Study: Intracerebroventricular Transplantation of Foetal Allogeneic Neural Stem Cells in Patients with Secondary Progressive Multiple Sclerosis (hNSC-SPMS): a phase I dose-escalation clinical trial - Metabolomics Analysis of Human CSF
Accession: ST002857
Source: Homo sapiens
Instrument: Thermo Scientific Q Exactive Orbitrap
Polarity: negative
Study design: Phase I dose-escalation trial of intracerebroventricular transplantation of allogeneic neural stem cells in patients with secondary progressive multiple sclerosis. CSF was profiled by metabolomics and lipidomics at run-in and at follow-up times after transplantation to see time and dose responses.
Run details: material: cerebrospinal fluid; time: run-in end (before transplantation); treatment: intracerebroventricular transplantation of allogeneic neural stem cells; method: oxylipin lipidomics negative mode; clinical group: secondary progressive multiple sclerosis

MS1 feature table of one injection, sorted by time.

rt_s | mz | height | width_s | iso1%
69 | 176.0460 | 2.2e4 | 4 | -
70 | 168.8356 | 2.9e4 | 6 | -
70 | 244.1205 | 2.7e4 | 19 | -
70 | 594.1236 | 2.4e4 | 15 | -
70 | 186.1130 | 2.2e4 | 6 | -
70 | 297.9012 | 4.1e4 | 27 | -
70 | 169.9068 | 2.2e4 | 4 | -
70 | 339.9198 | 5.5e4 | 70 | -
70 | 244.9977 | 4.3e4 | 4 | -
70 | 171.9460 | 2.5e4 | 14 | -
70 | 241.1092 | 2.4e4 | 8 | -
71 | 511.1170 | 2.7e4 | 46 | -
72 | 205.0980 | 2.4e4 | 42 | -
72 | 173.0085 | 2.3e4 | 5 | -
72 | 196.1088 | 5.9e4 | 63 | -
73 | 241.0691 | 4.0e4 | 11 | -
73 | 232.1203 | 2.5e4 | 12 | -
73 | 225.0075 | 2.5e5 | 8 | -
73 | 197.0427 | 7.4e4 | 11 | -
73 | 227.0041 | 2.3e4 | 4 | -
73 | 118.9651 | 2.3e4 | 5 | -
73 | 226.0068 | 3.2e4 | 6 | -
73 | 261.9145 | 3.1e4 | 31 | -
74 | 224.0315 | 5.2e4 | 7 | -
74 | 155.0706 | 2.2e4 | 4 | -
74 | 283.2647 | 2.2e4 | 4 | -
74 | 183.1133 | 5.3e4 | 69 | -
74 | 241.1195 | 4.2e4 | 62 | -
74 | 159.8779 | 2.5e4 | 15 | -
74 | 154.9953 | 2.4e4 | 24 | -
75 | 237.9152 | 2.5e4 | 5 | -
75 | 112.9981 | 2.5e4 | 19 | -
75 | 156.9985 | 2.4e4 | 10 | -
75 | 661.9984 | 3.0e4 | 14 | -
75 | 127.0866 | 2.1e5 | 64 | -
75 | 125.0710 | 2.1e5 | 65 | -
75 | 207.1136 | 3.4e4 | 71 | -
75 | 139.0158 | 2.6e4 | 19 | -
76 | 143.0453 | 1.0e5 | 76 | -
76 | 118.0498 | 6.1e4 | 65 | -
